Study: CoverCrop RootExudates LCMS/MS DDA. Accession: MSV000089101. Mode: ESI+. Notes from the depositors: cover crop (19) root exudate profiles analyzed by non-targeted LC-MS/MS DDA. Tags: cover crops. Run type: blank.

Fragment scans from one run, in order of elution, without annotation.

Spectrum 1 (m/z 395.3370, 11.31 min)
ions:
  79.064: 28
  80.947: 20
  95.089: 90
  100.116: 30
  107.047: 20
  109.098: 23
  118.938: 24
  123.076: 21
  135.088: 73
  145.102: 26
  154.121: 26
  154.131: 22
  179.183: 20
  229.090: 21
  236.107: 21
  250.079: 33
  254.869: 22
  268.899: 26
  296.120: 30
  313.114: 22
  319.310: 34
  331.934: 20
  332.199: 42
  335.339: 23
  336.306: 22
  336.319: 42
  353.352: 100
  379.341: 33

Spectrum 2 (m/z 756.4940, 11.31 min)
ions:
  184.070: 51
  203.053: 49
  290.012: 49
  298.855: 65
  351.188: 57
  421.142: 51
  446.716: 73
  527.166: 57
  529.385: 54
  585.460: 97
  614.170: 100
  617.315: 57
  626.150: 65
  689.278: 57
  710.444: 49

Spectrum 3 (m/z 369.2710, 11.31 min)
ions:
  71.087: 17
  124.044: 25
  131.051: 20
  149.135: 18
  150.068: 33
  153.051: 16
  163.073: 17
  193.081: 19
  212.868: 17
  220.139: 18
  221.116: 31
  222.133: 21
  228.874: 17
  233.217: 17
  253.125: 25
  257.075: 34
  270.047: 49
  277.181: 18
  283.261: 24
  291.185: 23
  294.057: 18
  300.234: 18
  314.214: 21
  327.085: 40
  327.268: 20
  328.261: 100
  329.112: 22
  329.146: 18

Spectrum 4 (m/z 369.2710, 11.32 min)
ions:
  125.023: 25
  156.145: 38
  160.996: 26
  163.076: 29
  177.096: 28
  186.123: 28
  193.090: 29
  205.114: 42
  207.062: 46
  215.025: 28
  221.127: 42
  226.105: 26
  240.091: 32
  249.153: 31
  253.097: 35
  265.184: 28
  267.118: 26
  287.069: 35
  288.861: 28
  291.184: 33
  295.154: 35
  298.045: 31
  314.221: 100
  324.336: 69
  325.324: 50
  327.277: 28
  329.285: 33
  333.248: 28

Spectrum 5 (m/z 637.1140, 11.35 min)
ions:
  237.117: 37
  238.072: 48
  240.080: 35
  244.086: 44
  277.218: 35
  348.983: 38
  351.997: 44
  365.189: 37
  368.792: 38
  381.359: 56
  465.318: 56
  491.322: 37
  523.404: 35
  554.136: 63
  556.257: 38
  577.280: 38
  579.074: 54
  594.311: 38
  597.404: 100
  601.214: 38
  609.412: 40
  628.903: 58

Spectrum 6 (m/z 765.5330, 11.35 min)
ions:
  325.834: 5
  379.236: 9
  413.232: 5
  434.298: 8
  434.844: 5
  481.183: 5
  499.977: 8
  501.302: 5
  509.234: 5
  649.320: 5
  690.887: 7
  720.406: 5
  729.245: 12
  765.544: 100

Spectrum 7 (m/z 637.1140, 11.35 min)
ions:
  120.970: 42
  163.007: 100
  200.963: 63
  213.114: 44
  219.140: 56
  259.165: 42
  308.183: 63
  362.822: 42
  410.172: 65
  443.094: 54
  477.323: 74
  497.332: 51
  539.365: 49

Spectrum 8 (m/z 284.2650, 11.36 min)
ions:
  60.045: 21
  67.055: 4
  71.086: 14
  83.077: 4
  84.055: 4
  93.072: 6
  108.091: 3
  121.097: 4
  133.104: 4
  150.029: 4
  155.993: 4
  169.101: 3
  171.111: 8
  172.170: 100
  172.180: 31
  173.167: 5
  173.175: 11
  180.150: 6
  185.123: 5
  187.108: 4
  213.065: 7
  214.063: 4
  225.166: 4
  226.065: 6
  228.233: 11
  253.096: 4
  261.235: 6
  266.252: 5

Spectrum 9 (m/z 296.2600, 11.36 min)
ions:
  55.057: 4
  67.054: 2
  69.067: 2
  81.071: 3
  88.077: 2
  95.086: 5
  101.062: 2
  102.092: 8
  102.097: 3
  107.085: 2
  109.103: 5
  116.110: 3
  123.121: 3
  125.106: 4
  130.122: 2
  134.074: 4
  159.087: 3
  172.172: 3
  196.212: 3
  214.218: 100
  215.191: 3
  215.220: 18
  215.227: 6
  223.130: 3
  224.076: 2
  233.780: 4
  256.263: 40
  281.045: 2

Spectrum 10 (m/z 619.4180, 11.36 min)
ions:
  105.075: 22
  133.085: 20
  173.014: 21
  195.139: 17
  264.137: 22
  267.265: 19
  282.171: 19
  300.822: 25
  330.944: 26
  333.025: 18
  344.817: 24
  388.871: 18
  408.919: 23
  432.053: 28
  445.263: 18
  473.322: 33
  489.987: 34
  495.955: 26
  500.174: 24
  522.422: 17
  561.279: 23
  601.382: 21
  611.874: 24
  619.411: 100

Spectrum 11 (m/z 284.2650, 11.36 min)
ions:
  60.042: 2
  67.058: 2
  71.086: 3
  71.091: 9
  91.062: 4
  95.089: 3
  105.054: 2
  107.085: 2
  116.930: 2
  124.038: 3
  126.090: 2
  142.156: 4
  159.120: 2
  172.091: 3
  172.169: 100
  173.164: 3
  173.178: 5
  177.059: 3
  191.070: 4
  202.872: 9
  209.116: 2
  211.077: 3
  241.092: 2
  242.291: 2
  248.151: 3

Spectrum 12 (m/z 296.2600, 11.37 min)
ions:
  71.088: 3
  81.068: 2
  83.091: 2
  88.075: 8
  93.069: 2
  95.086: 2
  100.076: 3
  102.089: 2
  102.097: 3
  102.110: 3
  104.058: 4
  105.082: 7
  111.083: 3
  115.060: 2
  143.080: 2
  144.139: 7
  151.078: 3
  158.158: 2
  175.077: 2
  211.037: 2
  213.147: 2
  214.134: 6
  214.218: 100
  215.218: 15
  216.189: 3
  220.113: 3
  239.152: 3
  256.267: 20

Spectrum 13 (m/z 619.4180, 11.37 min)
ions:
  179.100: 30
  231.141: 27
  323.093: 25
  343.271: 53
  352.226: 38
  364.211: 22
  372.362: 25
  399.038: 25
  402.132: 44
  406.960: 22
  415.180: 32
  420.282: 75
  420.320: 43
  447.711: 69
  450.665: 32
  464.116: 100
  471.323: 22
  516.144: 27
  529.042: 25
  556.296: 30
  558.390: 25
  578.693: 22
  602.305: 31
  602.428: 22

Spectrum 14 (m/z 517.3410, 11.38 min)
ions:
  199.104: 10
  202.979: 9
  203.036: 10
  209.087: 10
  213.172: 14
  219.024: 9
  245.075: 9
  297.010: 11
  303.233: 10
  316.994: 18
  383.183: 12
  390.362: 13
  415.210: 16
  439.252: 15
  499.249: 12
  511.713: 10
  517.344: 100

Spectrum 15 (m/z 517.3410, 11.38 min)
ions:
  135.118: 54
  147.060: 54
  208.124: 65
  231.174: 54
  233.111: 59
  255.066: 59
  278.889: 65
  315.191: 54
  357.149: 49
  389.189: 73
  393.276: 100
  401.294: 81
  405.072: 54
  417.795: 49
  430.340: 51
  433.265: 51
  436.390: 73
  476.311: 78
  500.387: 49

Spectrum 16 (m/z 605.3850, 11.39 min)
ions:
  266.097: 62
  272.206: 37
  278.808: 37
  284.151: 50
  325.095: 100
  329.328: 85
  371.220: 37
  402.200: 37
  407.191: 37
  429.128: 40
  437.225: 75
  438.230: 50
  498.888: 40
  508.342: 42
  538.412: 40

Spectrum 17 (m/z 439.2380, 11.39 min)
ions:
  89.067: 11
  129.008: 7
  181.088: 5
  191.106: 5
  211.060: 13
  212.064: 5
  225.141: 5
  244.070: 5
  271.068: 7
  281.130: 11
  281.141: 6
  296.083: 8
  298.222: 6
  307.121: 5
  309.122: 5
  316.809: 7
  327.144: 100
  328.135: 5
  328.160: 6
  357.147: 5
  375.332: 7
  383.217: 14
  384.213: 6
  398.285: 6
  399.262: 8
  422.311: 6
  422.374: 5

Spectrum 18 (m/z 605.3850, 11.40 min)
ions:
  129.053: 30
  177.015: 27
  184.939: 27
  335.322: 100
  336.365: 30
  349.123: 32
  433.021: 32
  437.244: 48
  478.854: 35
  519.254: 33
  534.235: 38
  566.161: 30

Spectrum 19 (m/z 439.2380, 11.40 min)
ions:
  80.949: 4
  117.033: 6
  123.047: 4
  123.117: 3
  128.957: 4
  133.089: 4
  133.098: 3
  164.924: 4
  168.143: 3
  172.041: 4
  199.030: 3
  207.073: 3
  217.192: 3
  225.070: 4
  242.951: 3
  253.065: 4
  272.086: 4
  281.122: 4
  281.131: 12
  302.159: 3
  310.844: 3
  317.167: 4
  327.141: 100
  328.145: 8
  357.153: 4
  369.152: 4
  399.222: 4
  399.294: 4

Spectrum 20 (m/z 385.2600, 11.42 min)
ions:
  90.974: 37
  133.065: 35
  149.097: 37
  157.160: 38
  173.134: 32
  176.148: 100
  187.109: 32
  191.070: 34
  201.166: 31
  238.963: 37
  273.116: 28
  274.118: 28
  297.133: 38
  303.230: 31
  317.172: 28
  344.142: 29
  344.289: 31
  356.214: 28
  367.255: 31
  367.269: 32

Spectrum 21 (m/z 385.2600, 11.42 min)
ions:
  92.055: 28
  93.071: 43
  135.937: 46
  145.099: 28
  176.099: 28
  187.114: 42
  193.076: 31
  207.061: 28
  217.101: 31
  245.226: 36
  256.267: 42
  257.042: 37
  258.185: 28
  296.333: 32
  303.144: 54
  327.223: 57
  340.040: 31
  343.252: 39
  344.215: 28
  345.239: 29
  345.254: 43
  348.203: 32
  385.257: 100

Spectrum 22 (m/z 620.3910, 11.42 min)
ions:
  177.113: 26
  223.071: 31
  273.134: 49
  284.177: 29
  289.097: 32
  308.155: 31
  379.362: 35
  384.337: 29
  403.204: 56
  427.053: 31
  434.499: 29
  477.159: 100
  479.908: 62
  498.945: 29
  568.976: 34
  576.293: 26
  577.400: 28
  593.353: 46
  603.359: 29
  609.004: 26

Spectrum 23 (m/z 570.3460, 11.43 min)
ions:
  89.066: 100
  133.092: 26
  164.919: 26
  171.802: 29
  177.107: 44
  179.078: 31
  185.887: 26
  221.142: 28
  243.131: 90
  326.872: 35
  332.817: 26
  371.218: 26
  371.238: 69
  377.836: 44
  381.155: 28
  389.030: 29
  446.134: 29
  456.955: 29
  460.424: 26
  498.398: 46
  529.210: 49
  534.566: 46
  537.582: 31

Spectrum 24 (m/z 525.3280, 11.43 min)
ions:
  59.049: 31
  89.060: 56
  89.068: 53
  96.085: 31
  127.978: 34
  133.082: 34
  133.091: 64
  159.064: 31
  211.102: 31
  256.266: 31
  263.011: 51
  327.202: 83
  353.269: 32
  356.155: 32
  357.158: 34
  369.093: 36
  385.926: 68
  410.230: 34
  414.244: 100
  418.204: 36
  425.364: 39
  440.279: 41
  443.805: 32
  476.824: 46
  484.210: 32
  484.227: 34

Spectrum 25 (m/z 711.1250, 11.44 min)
ions:
  176.132: 11
  190.123: 4
  221.221: 4
  406.375: 6
  412.157: 4
  431.215: 4
  433.163: 4
  477.290: 4
  491.290: 5
  633.929: 6
  671.472: 4
  697.658: 4
  711.123: 100

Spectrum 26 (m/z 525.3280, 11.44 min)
ions:
  128.949: 37
  133.083: 34
  133.090: 100
  145.099: 35
  160.910: 28
  162.102: 35
  165.930: 35
  177.111: 29
  194.077: 26
  263.021: 28
  270.147: 34
  283.174: 82
  283.267: 29
  284.286: 61
  326.128: 54
  329.125: 29
  393.199: 32
  397.200: 39
  407.403: 29
  433.261: 38
  435.131: 31
  435.273: 37
  457.007: 54
  464.400: 75
  467.254: 31
  485.372: 28
  509.141: 31
  516.461: 41

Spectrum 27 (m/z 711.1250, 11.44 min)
ions:
  224.173: 100
  224.844: 46
  231.057: 44
  281.129: 42
  343.231: 53
  371.245: 53
  385.225: 98
  421.233: 77
  451.282: 65
  474.160: 49
  491.512: 49
  551.844: 46
  592.378: 49
  607.341: 49
  613.522: 49
  630.020: 46
  630.210: 42
  670.925: 77
  674.327: 42
  676.866: 60
  677.459: 56

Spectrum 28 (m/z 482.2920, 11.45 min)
ions:
  95.085: 33
  97.102: 27
  113.019: 41
  133.081: 33
  133.089: 100
  133.097: 38
  133.109: 67
  134.089: 27
  239.110: 24
  241.232: 27
  272.073: 26
  283.175: 24
  293.108: 30
  316.893: 38
  320.176: 33
  341.128: 72
  386.201: 31
  423.828: 30
  437.039: 35
  441.300: 91
  441.320: 53
  442.261: 82
  442.291: 24

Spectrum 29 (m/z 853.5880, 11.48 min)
ions:
  148.940: 4
  303.156: 4
  487.711: 4
  557.291: 4
  623.202: 4
  654.273: 5
  655.412: 4
  700.952: 5
  715.008: 4
  738.345: 8
  769.591: 4
  853.591: 100

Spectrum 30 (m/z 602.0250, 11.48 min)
ions:
  115.033: 72
  133.086: 38
  147.117: 38
  167.126: 91
  190.051: 34
  207.066: 47
  223.127: 40
  245.078: 34
  265.183: 38
  280.175: 100
  317.744: 75
  411.355: 34
  441.739: 36
  456.262: 45
  505.351: 87
  520.981: 53
  521.794: 36
  526.094: 34
  547.312: 91

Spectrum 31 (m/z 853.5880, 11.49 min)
ions:
  205.076: 3
  215.147: 3
  277.134: 3
  309.190: 3
  324.001: 3
  410.375: 5
  574.843: 3
  638.310: 3
  674.862: 3
  737.477: 3
  752.948: 3
  765.531: 3
  768.868: 3
  771.962: 4
  809.356: 3
  840.715: 4
  853.594: 100

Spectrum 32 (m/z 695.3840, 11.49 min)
ions:
  300.298: 34
  322.882: 40
  329.130: 31
  335.105: 30
  343.267: 34
  353.926: 33
  398.728: 26
  417.357: 26
  428.186: 29
  452.994: 26
  489.771: 26
  511.338: 41
  526.046: 27
  527.746: 44
  533.945: 33
  534.283: 53
  549.482: 31
  550.224: 44
  553.523: 41
  595.473: 33
  639.998: 27
  646.200: 59
  651.380: 30
  654.419: 100

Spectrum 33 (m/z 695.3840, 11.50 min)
ions:
  64.979: 8
  172.978: 5
  210.157: 15
  218.920: 5
  224.121: 4
  231.111: 10
  257.002: 4
  317.206: 5
  333.167: 11
  344.050: 5
  384.771: 7
  397.117: 5
  441.363: 5
  479.818: 4
  528.981: 6
  553.049: 5
  607.244: 6
  613.916: 5
  641.385: 4
  657.295: 5
  695.392: 100

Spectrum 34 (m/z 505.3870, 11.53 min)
ions:
  98.978: 2
  107.023: 3
  163.076: 2
  180.225: 2
  211.907: 3
  222.195: 3
  234.193: 3
  249.140: 3
  251.212: 4
  277.169: 2
  277.193: 9
  278.194: 4
  306.216: 100
  307.220: 25
  307.240: 3
  353.196: 3
  356.995: 3
  389.323: 2
  401.989: 6
  416.257: 3
  423.976: 2
  424.145: 2
  444.885: 2
  474.816: 3
  488.483: 4

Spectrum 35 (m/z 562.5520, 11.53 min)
ions:
  89.056: 15
  123.118: 12
  135.114: 14
  223.885: 16
  238.003: 13
  251.027: 23
  268.971: 32
  272.798: 35
  281.297: 100
  282.281: 29
  282.297: 28
  302.085: 15
  307.190: 14
  344.139: 19
  352.874: 15
  371.707: 12
  383.202: 17
  393.053: 12
  432.428: 23
  433.413: 14
  439.796: 12
  440.792: 12
  460.196: 14
  537.803: 17

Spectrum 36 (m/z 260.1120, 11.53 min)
ions:
  118.090: 38
  119.879: 18
  132.078: 20
  134.105: 32
  152.900: 20
  177.923: 20
  178.969: 20
  179.087: 47
  201.059: 29
  217.137: 27
  217.146: 25
  218.106: 20
  230.096: 54
  244.107: 21
  244.128: 23
  245.113: 21
  245.127: 100
  255.042: 21

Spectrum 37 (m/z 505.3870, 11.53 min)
ions:
  115.121: 2
  143.086: 2
  234.894: 2
  251.202: 2
  251.213: 6
  251.225: 3
  260.857: 2
  271.198: 2
  277.190: 6
  282.055: 2
  289.097: 4
  306.216: 100
  307.196: 2
  307.220: 21
  308.028: 3
  318.998: 2
  400.259: 3
  400.992: 3
  401.970: 3
  421.281: 2
  421.380: 4
  432.295: 3

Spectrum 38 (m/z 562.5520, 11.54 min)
ions:
  135.117: 12
  140.067: 11
  151.078: 18
  162.101: 12
  177.120: 13
  200.104: 18
  203.078: 21
  276.009: 14
  281.299: 100
  282.306: 30
  283.291: 25
  302.082: 18
  350.852: 11
  392.241: 14
  439.509: 53
  439.812: 17
  447.127: 15
  447.312: 12
  450.186: 14
  461.836: 15
  505.380: 12
  518.333: 11
  521.291: 11
  521.938: 15
  522.029: 13

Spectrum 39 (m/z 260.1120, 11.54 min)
ions:
  62.982: 31
  119.085: 46
  136.851: 28
  178.960: 29
  179.886: 51
  201.044: 31
  230.103: 29
  231.125: 35
  244.113: 100
  245.117: 37
  246.121: 31
  247.137: 31

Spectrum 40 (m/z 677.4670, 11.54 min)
ions:
  121.062: 19
  159.143: 10
  184.076: 16
  186.128: 14
  195.014: 19
  201.133: 12
  266.187: 17
  330.996: 10
  334.711: 12
  350.083: 32
  357.202: 11
  369.079: 14
  397.266: 20
  423.186: 12
  458.187: 11
  460.810: 14
  485.384: 15
  499.113: 26
  551.057: 12
  563.512: 17
  575.400: 10
  587.307: 13
  596.964: 10
  631.389: 12
  637.298: 10
  660.458: 12
  660.637: 10
  677.469: 100

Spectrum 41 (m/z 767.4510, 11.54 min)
ions:
  142.082: 8
  249.188: 10
  309.873: 9
  386.196: 7
  410.862: 6
  426.750: 5
  515.135: 5
  533.294: 6
  567.290: 5
  599.295: 7
  621.283: 6
  675.247: 8
  732.487: 5
  767.458: 100

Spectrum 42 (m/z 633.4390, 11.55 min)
ions:
  85.063: 35
  123.119: 41
  175.042: 35
  228.236: 45
  264.244: 37
  295.035: 57
  339.107: 100
  358.811: 35
  386.843: 57
  387.230: 41
  390.145: 39
  406.806: 65
  430.943: 45
  434.235: 47
  436.752: 39
  474.881: 35
  507.119: 35
  547.714: 45
  551.008: 39
  573.394: 47
  593.297: 35
  597.164: 47
  628.405: 39
  631.631: 41

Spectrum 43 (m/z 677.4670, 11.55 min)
ions:
  175.072: 56
  175.137: 23
  185.130: 22
  208.135: 24
  237.157: 43
  237.216: 20
  251.194: 20
  352.791: 18
  402.238: 18
  448.970: 100
  455.762: 18
  485.753: 18
  507.270: 18
  511.271: 20
  545.387: 25
  550.723: 20
  555.300: 31
  583.880: 33
  587.945: 21
  603.429: 37
  631.307: 19
  637.009: 20
  637.290: 20
  637.318: 53
  655.334: 22
  657.393: 19
  675.510: 30

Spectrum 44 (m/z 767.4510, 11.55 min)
ions:
  230.176: 6
  364.136: 7
  412.933: 4
  416.873: 4
  432.348: 4
  489.166: 4
  495.422: 13
  520.081: 5
  568.301: 10
  577.453: 5
  598.343: 7
  635.273: 5
  679.846: 6
  686.978: 4
  704.506: 17
  750.536: 4
  750.595: 5
  767.459: 100

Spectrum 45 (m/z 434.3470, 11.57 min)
ions:
  106.079: 12
  128.113: 26
  129.104: 18
  155.045: 11
  165.067: 13
  165.082: 19
  175.040: 27
  189.021: 18
  200.852: 15
  222.185: 13
  225.155: 11
  235.181: 100
  248.942: 12
  251.095: 11
  273.183: 12
  329.970: 11
  350.217: 15
  370.755: 14
  374.333: 12
  377.346: 12
  391.154: 19
  394.240: 11
  394.260: 15
  394.845: 13
  395.169: 16

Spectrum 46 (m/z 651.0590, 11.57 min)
ions:
  175.143: 28
  243.931: 31
  269.128: 30
  310.707: 39
  334.161: 32
  374.294: 25
  449.142: 34
  469.258: 54
  480.119: 41
  520.937: 34
  558.409: 100
  568.997: 37
  573.370: 25
  576.217: 48
  591.370: 35

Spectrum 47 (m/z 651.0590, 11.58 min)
ions:
  150.084: 64
  156.947: 44
  216.920: 49
  346.842: 35
  382.073: 51
  425.351: 56
  449.332: 33
  521.439: 35
  561.908: 100
  569.241: 60
  570.925: 44
  579.394: 38
  588.393: 47
  606.386: 45
  611.484: 36
  613.345: 36
  633.449: 58
  634.446: 49

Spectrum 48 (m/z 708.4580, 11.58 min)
ions:
  147.004: 13
  261.219: 7
  279.858: 9
  281.179: 11
  290.172: 12
  321.167: 9
  389.161: 8
  431.247: 9
  458.985: 8
  481.710: 7
  509.170: 12
  526.229: 9
  540.278: 14
  619.187: 7
  631.049: 8
  650.743: 11
  662.421: 9
  662.821: 9
  708.464: 100

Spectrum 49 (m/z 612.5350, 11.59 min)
ions:
  255.236: 50
  256.238: 12
  283.263: 100
  283.284: 7
  284.255: 3
  284.271: 11
  299.808: 2
  311.743: 2
  330.306: 3
  385.062: 2
  387.138: 3
  413.291: 4
  415.267: 3
  445.059: 4
  457.239: 2
  465.043: 2
  491.296: 4
  497.212: 7
  504.259: 2
  541.328: 3
  567.417: 4
  581.295: 2
  583.339: 9
  594.397: 2
  612.539: 13

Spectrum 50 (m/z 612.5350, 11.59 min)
ions:
  88.999: 2
  255.231: 73
  255.245: 40
  256.239: 18
  256.258: 3
  283.235: 2
  283.263: 100
  284.262: 8
  327.215: 3
  335.058: 2

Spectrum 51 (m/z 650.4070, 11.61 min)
ions:
  97.068: 42
  121.105: 39
  181.160: 36
  241.149: 41
  286.792: 41
  309.264: 36
  369.154: 100
  379.222: 48
  389.315: 82
  390.327: 42
  408.350: 42
  449.326: 61
  449.342: 36
  468.353: 87
  468.366: 35
  495.341: 58
  496.353: 39
  513.349: 39
  527.361: 56
  528.385: 88
  568.969: 48
  587.401: 65
  591.582: 45
  597.799: 42
  615.378: 38
  620.933: 45
  623.895: 42
  635.501: 36
